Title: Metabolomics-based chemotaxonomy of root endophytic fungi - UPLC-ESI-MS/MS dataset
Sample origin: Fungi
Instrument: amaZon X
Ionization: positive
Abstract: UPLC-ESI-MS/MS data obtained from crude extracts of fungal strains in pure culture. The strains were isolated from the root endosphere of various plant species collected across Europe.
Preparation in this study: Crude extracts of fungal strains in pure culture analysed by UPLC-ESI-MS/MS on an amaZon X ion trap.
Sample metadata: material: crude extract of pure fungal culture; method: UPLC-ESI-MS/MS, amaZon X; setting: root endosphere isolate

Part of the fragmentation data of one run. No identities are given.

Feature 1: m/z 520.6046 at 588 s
strong (>30%): 502.280
medium (5-30%): 184.040 503.275
weak (<5%): 504.270

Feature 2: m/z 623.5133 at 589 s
strong (>30%): 369.060 419.166 423.226 551.099 569.207 576.196 578.196
medium (5-30%): 349.226 350.178 424.202 441.165 457.380 477.188 478.224 486.162 495.085 570.128 604.228 605.004 605.408 606.276 607.202

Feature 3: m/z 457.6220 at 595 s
strong (>30%): 380.319 398.344
medium (5-30%): 158.073 184.120 202.098 282.241 300.261 381.287 399.276 413.199 440.304
weak (<5%): 247.018 334.291 400.218 414.147 439.250 441.210

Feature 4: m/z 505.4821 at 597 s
strong (>30%): 299.124 349.108
medium (5-30%): 255.080 300.074 305.068 348.153 350.116 442.267 445.237 446.210 468.251 486.287 487.237 488.256 489.184 490.293 495.285
weak (<5%): 393.072 461.273 485.890 496.169 496.799

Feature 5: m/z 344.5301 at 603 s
strong (>30%): 102.135 120.118 300.296
medium (5-30%): 121.103 163.088 268.224 282.348 301.370
weak (<5%): 103.092 256.147 283.283 328.328

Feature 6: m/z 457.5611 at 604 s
strong (>30%): 380.280 398.305 440.341
medium (5-30%): 158.060 200.085 202.100 328.096 357.162 381.073 384.098 393.270 395.395 399.316 400.323 411.165 421.278 422.257 438.367 438.869 439.230 441.298
weak (<5%): 380.694

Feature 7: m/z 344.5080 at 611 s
strong (>30%): 184.209 186.209
medium (5-30%): 102.109 120.096 187.239 202.170 240.125 244.975 300.323 325.135 326.209 342.376
weak (<5%): 185.166 298.266 324.295

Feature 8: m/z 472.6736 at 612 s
strong (>30%): 216.101 454.370 455.361
medium (5-30%): 198.124 217.103 282.301 300.334 359.157 436.334 453.277
weak (<5%): 169.202 427.523 436.931

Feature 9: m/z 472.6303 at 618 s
strong (>30%): 216.152 394.281 412.320 413.334 453.268 454.311 455.258
medium (5-30%): 172.080 198.101 217.133 300.358 407.158 415.294 431.043 435.169 436.254 437.336 438.174 443.519 448.324 455.504 456.258

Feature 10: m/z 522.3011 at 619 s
strong (>30%): 184.037 504.297
medium (5-30%): 185.047 505.273 506.279
weak (<5%): 502.373

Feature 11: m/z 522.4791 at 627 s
strong (>30%): 504.330
medium (5-30%): 184.039 505.273
weak (<5%): 506.281

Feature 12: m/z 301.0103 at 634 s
strong (>30%): 170.999 221.123 238.959 245.063 255.053 265.150 281.202 282.271 284.169 296.897
medium (5-30%): 129.022 175.122 183.115 196.959 225.178 240.118 257.149 263.176 271.149 276.803 277.707 278.839

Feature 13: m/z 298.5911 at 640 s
strong (>30%): 176.959 190.146 201.991 234.053 241.178 268.282 270.302 281.195 282.173
medium (5-30%): 137.147 147.045 185.236 187.053 199.991 274.930 277.176 278.959
weak (<5%): 256.955 293.173

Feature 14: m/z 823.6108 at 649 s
strong (>30%): 423.215 569.092 623.179 677.322 695.351 751.375 769.294 786.197 803.362 804.529 806.382 806.584 821.365
medium (5-30%): 657.401 703.436 704.464 743.313 760.400 768.117 775.417 803.703 805.143

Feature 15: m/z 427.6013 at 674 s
strong (>30%): 324.312
medium (5-30%): 309.257 325.297 329.184 408.321 409.355 410.285

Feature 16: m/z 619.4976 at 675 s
strong (>30%): 499.312
medium (5-30%): 313.170 500.383 539.324 561.469 574.989 576.005 582.164 585.424 600.337 602.413 603.270
weak (<5%): 510.463 540.351 587.977 595.603 601.362 607.272

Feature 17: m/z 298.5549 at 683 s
strong (>30%): 161.175 171.147 181.127 197.147 251.053 254.896 271.053 279.192 279.351 284.022
medium (5-30%): 200.021 233.147 241.055 242.116 244.147 245.115 268.084 279.838 281.020 281.332 284.926 289.147

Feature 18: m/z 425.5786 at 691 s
strong (>30%): 365.162 407.241 408.257
medium (5-30%): 366.159 379.283 380.313 406.311 409.218
weak (<5%): 254.091 255.166 281.183 301.094 309.043 341.330 363.294 390.354

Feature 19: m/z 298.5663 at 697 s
strong (>30%): 175.085 189.201 201.137 252.960 261.053 278.951 279.250 283.133
medium (5-30%): 152.887 185.084 198.991 209.048 211.208 255.053 263.272 278.334 281.053 281.250
weak (<5%): 253.195

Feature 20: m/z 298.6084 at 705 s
strong (>30%): 194.990 201.020 223.241 239.130 245.278 253.096 279.174 281.205
medium (5-30%): 101.051 114.127 154.897 158.178 161.115 170.991 199.018 199.961 207.209 226.937 242.084 255.866 270.178 296.748

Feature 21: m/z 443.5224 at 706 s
strong (>30%): 311.262
medium (5-30%): 261.101 312.236 325.314 423.234 424.191 425.322 426.336
weak (<5%): 204.166 319.286 371.179 407.242 414.940

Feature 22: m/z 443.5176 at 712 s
strong (>30%): 311.319 424.304 425.227 426.314
medium (5-30%): 133.178 214.803 236.190 245.176 261.161 281.059 299.081 301.132 309.182 319.120 343.057 382.330 383.254 398.941 399.217 407.280 408.132 414.393

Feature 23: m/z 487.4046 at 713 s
strong (>30%): 150.082 232.064 305.096 319.220 426.295 427.374 441.241 455.399 467.351 468.199 469.244 470.350 471.195
medium (5-30%): 355.964 387.095 428.134 440.204 442.073 451.284 460.935 467.986 470.058

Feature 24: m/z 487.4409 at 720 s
strong (>30%): 427.189 470.390
medium (5-30%): 191.051 211.023 305.120 367.312 385.200 405.120 410.314 426.391 428.152 428.424 441.316 442.428 448.053 452.322 466.836 468.211 469.255 469.787 471.239 473.002

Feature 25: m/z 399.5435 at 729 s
strong (>30%): 311.272 380.355 381.291
medium (5-30%): 115.145 143.000 210.834 212.129 216.976 223.105 230.237 233.118 273.209 286.949 296.233 297.210 299.047 341.235 349.991 352.069 376.875 382.177 383.204

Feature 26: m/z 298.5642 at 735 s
strong (>30%): 189.053 268.283 269.334 277.143 279.105 279.337 280.241 281.019 295.022
medium (5-30%): 110.115 168.022 194.992 209.092 209.243 226.959 233.240 242.116 243.178 250.741 255.116 255.770 280.022

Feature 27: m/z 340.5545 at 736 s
strong (>30%): 102.086 186.195 303.209
medium (5-30%): 109.143 135.147 155.133 159.107 183.022 198.992 200.137 234.210 238.116 241.084 282.140 284.209 296.277 298.230 299.803 304.197 312.263 321.121 322.199

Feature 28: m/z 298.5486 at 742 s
strong (>30%): 101.990 111.042 127.081 153.165 199.040 201.022 223.116 227.928 233.241 237.991 241.004 243.178 265.106 270.303 279.141 279.319 281.116 295.772
medium (5-30%): 181.115 212.240 280.241 281.309

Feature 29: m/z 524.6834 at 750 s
strong (>30%): 313.272 359.167 360.138
medium (5-30%): 314.248 331.284 357.666 359.670 360.682 389.076 479.163
weak (<5%): 257.241 358.152 361.221 387.149 482.120

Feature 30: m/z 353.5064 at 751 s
strong (>30%): 334.078 335.144
medium (5-30%): 107.040 111.120 144.959 160.115 193.990 212.053 227.990 231.178 245.098 293.990 297.053 301.179 309.230 315.960 318.084 319.840 330.272 332.052 336.302 349.056

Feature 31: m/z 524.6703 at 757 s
strong (>30%): 327.138 359.218 479.381 505.333 506.317
medium (5-30%): 177.078 221.048 279.114 283.083 313.250 359.700 379.180 421.287 463.252 479.122 480.129 480.428 481.271 483.138 500.927 507.194 509.279

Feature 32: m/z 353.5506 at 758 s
strong (>30%): 334.167 335.095
medium (5-30%): 169.168 200.209 201.991 224.147 254.253 279.096 280.027 293.138 293.964 311.135 332.224 335.380 336.138 339.993 341.060 341.712

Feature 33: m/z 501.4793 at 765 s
strong (>30%): 455.267 482.302 483.291
medium (5-30%): 223.173 305.071 337.095 354.176 376.224 385.283 419.151 420.144 436.018 439.470 441.191 443.221 444.323 453.983 457.304 481.390 482.536 484.368 485.262

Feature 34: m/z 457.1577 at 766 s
strong (>30%): 212.233 366.417
medium (5-30%): 367.408

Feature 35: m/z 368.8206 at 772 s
strong (>30%): 227.045 255.104 257.146 272.115 283.113 286.209 324.385 325.219 348.265
medium (5-30%): 116.991 124.053 125.147 137.078 172.990 187.098 199.049 241.146 259.241 309.058 327.131 349.154 352.409

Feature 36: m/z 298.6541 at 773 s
strong (>30%): 144.991 180.182 183.074 197.085 234.022 242.084 274.991
medium (5-30%): 114.147 168.928 170.084 199.176 201.147 213.022 222.897 233.116 246.991 255.266 261.303 268.803 273.746 279.014 279.231

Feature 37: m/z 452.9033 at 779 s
strong (>30%): 312.375
medium (5-30%): 172.203 184.193 310.291 313.309
weak (<5%): 309.099 413.171

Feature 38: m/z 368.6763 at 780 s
strong (>30%): 229.083 324.376 325.177
medium (5-30%): 125.154 132.083 161.163 184.959 203.053 203.247 235.180 251.057 280.987 293.140 298.053 313.022 326.089 336.116 345.829 349.354 350.178 351.368 365.772

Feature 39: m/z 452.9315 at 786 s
strong (>30%): 312.342
medium (5-30%): 172.215 184.208 295.133 309.147 325.074 339.101 410.199 411.197 413.199 431.807 433.294
weak (<5%): 434.030 435.242

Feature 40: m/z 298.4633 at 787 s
strong (>30%): 256.242 261.236 279.212
medium (5-30%): 135.115 149.053 155.143 156.115 157.052 164.804 169.022 185.022 195.084 199.116 213.053 224.970 242.102 248.147 278.088 278.307 281.025 282.334 286.334

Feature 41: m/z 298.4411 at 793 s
strong (>30%): 159.959 181.115 186.064 241.116 256.227
medium (5-30%): 105.134 116.053 125.085 134.115 141.922 170.021 181.991 184.022 192.960 219.053 227.146 261.210 265.115 271.209 279.264 279.866 296.188

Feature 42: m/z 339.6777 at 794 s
strong (>30%): 303.296 321.273
medium (5-30%): 123.001 155.150 157.169 161.085 191.118 195.113 197.109 199.053 211.081 219.154 223.107 225.178 226.021 239.071 241.218 265.225 283.092 295.997 303.089 322.278

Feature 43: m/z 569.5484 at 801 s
strong (>30%): 287.127 553.236
medium (5-30%): 203.080 243.081 261.096 328.182 330.058 349.209 371.149 387.092 398.335 440.187 471.330 481.066 484.116 492.147 508.326 522.429 534.397 550.342 551.205 552.011

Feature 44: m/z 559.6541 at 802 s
strong (>30%): 439.310
medium (5-30%): 307.272 308.262 329.097 417.147 440.361 441.270 479.270 480.161 499.176 501.391 515.282 518.804 522.181 525.404 531.296 540.379 541.252 542.216 543.332 548.741 550.809

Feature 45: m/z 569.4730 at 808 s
strong (>30%): 388.205 388.720 389.258 550.487 551.271 553.297
medium (5-30%): 255.093 287.111 326.127 371.143 387.247 387.716 401.110 471.183 494.337 510.228 513.169 518.342 535.407 536.524 549.366 552.262

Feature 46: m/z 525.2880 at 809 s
strong (>30%): 507.354
medium (5-30%): 463.264 489.382 508.358
weak (<5%): 211.024 327.167 464.259 506.877

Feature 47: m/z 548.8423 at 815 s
strong (>30%): 292.274 309.214 393.114 419.284 433.278 529.130 530.355 531.293 532.472
medium (5-30%): 211.084 300.284 313.156 343.254 356.310 398.380 461.362 465.246 475.186 476.163 489.398 512.272 533.214

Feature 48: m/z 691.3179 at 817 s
strong (>30%): 571.345 689.464
medium (5-30%): 391.228 447.307 511.240 511.768 512.312 517.308 559.448 572.362 579.247 611.224 612.218 617.654 645.407 671.261 671.508 672.329 673.449 687.333
weak (<5%): 463.285 643.308

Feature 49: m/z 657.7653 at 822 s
strong (>30%): 381.331 621.563 639.510
medium (5-30%): 300.280 339.249 382.283 399.151 586.481 591.254 603.552 622.458 640.424 640.699
weak (<5%): 265.160 282.295 283.242 330.292 358.270 550.742 587.488 595.256 639.860

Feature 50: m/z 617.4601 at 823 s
strong (>30%): 331.165 343.163 393.086 437.273 445.178 456.335 499.362 518.361 573.412 574.118 574.836 581.185 597.266 597.458 597.932 598.540 607.803 608.242 612.383
medium (5-30%): 247.104 465.132 543.272

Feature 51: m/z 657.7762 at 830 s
strong (>30%): 381.275 639.518
medium (5-30%): 269.147 313.214 339.239 382.236 398.436 399.279 400.330 459.197 599.272 599.471 600.359 603.590 612.327 621.371 621.583 622.436 638.548 640.438 640.653 641.396

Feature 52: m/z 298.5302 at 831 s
strong (>30%): 187.147 288.116
medium (5-30%): 113.084 123.052 133.115 145.990 173.082 207.085 216.959 251.116 270.333 279.170
weak (<5%): 211.048

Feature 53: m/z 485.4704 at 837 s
strong (>30%): 228.898 255.158 305.052 311.270 329.075 342.172 401.088 438.195 441.156 443.348 466.108 466.378 467.153 467.336 468.348 469.223
medium (5-30%): 199.025 203.209 330.186 431.360 465.000 483.375

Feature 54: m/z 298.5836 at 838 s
strong (>30%): 146.084 251.024 279.299
medium (5-30%): 111.115 116.145 125.084 135.115 155.025 199.178 203.210 205.084 217.116 225.988 233.116 241.022 255.991 261.115 265.022 270.178 277.116 280.084 281.241

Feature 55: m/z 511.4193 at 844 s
strong (>30%): 227.068 255.235 256.255 283.137 461.077 463.233 477.281 492.330 493.334 495.286
medium (5-30%): 282.185 327.123 382.241 390.772 413.178 435.172 462.238 464.126 465.200 466.374 491.298 509.293

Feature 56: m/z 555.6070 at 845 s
strong (>30%): 270.293 283.222 284.221 297.270 298.279 311.345 327.176 371.145 429.279 465.317 509.241 520.835 521.346 521.765 536.445 537.213 538.294 539.274 540.247
medium (5-30%): 478.332 517.558 520.549

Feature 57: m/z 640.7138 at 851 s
strong (>30%): 283.249
medium (5-30%): 255.226 284.240 311.292

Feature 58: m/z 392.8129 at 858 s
strong (>30%): 149.018 166.993 279.076
medium (5-30%): 112.991 149.934 260.132 260.898 280.072 281.083
weak (<5%): 168.099 259.936 267.122 268.074 323.272 348.308

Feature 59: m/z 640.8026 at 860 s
strong (>30%): 283.237
medium (5-30%): 196.091 284.252 311.335 341.220 384.346 514.436 553.271 579.470 595.218 596.376 605.366 620.374 621.284 622.325 623.333 631.141 631.323 631.831 635.461
weak (<5%): 621.751 638.607

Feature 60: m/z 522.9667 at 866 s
strong (>30%): 270.326 298.291
medium (5-30%): 271.306 296.357 299.333
weak (<5%): 268.230

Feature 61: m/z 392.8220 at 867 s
strong (>30%): 149.005 279.047
medium (5-30%): 112.950 150.025 166.953 198.964 260.912 267.138 268.210 279.962 280.146 281.076 335.205 347.281 375.105
weak (<5%): 133.136 195.076 251.071 269.113 282.303 343.327 373.017

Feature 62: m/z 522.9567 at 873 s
strong (>30%): 270.271 298.322
medium (5-30%): 255.108 271.301 299.336 322.151 337.161 434.243 465.350 476.326 477.194 503.305
weak (<5%): 296.311 297.163 351.190 368.104 405.292 463.332 482.926 499.959 504.312 505.294

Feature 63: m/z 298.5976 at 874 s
strong (>30%): 163.959 189.084 270.323
medium (5-30%): 120.991 151.147 175.147 182.912 197.865 210.054 252.741 270.928 274.929 278.174 283.084
weak (<5%): 145.080 257.053 279.078
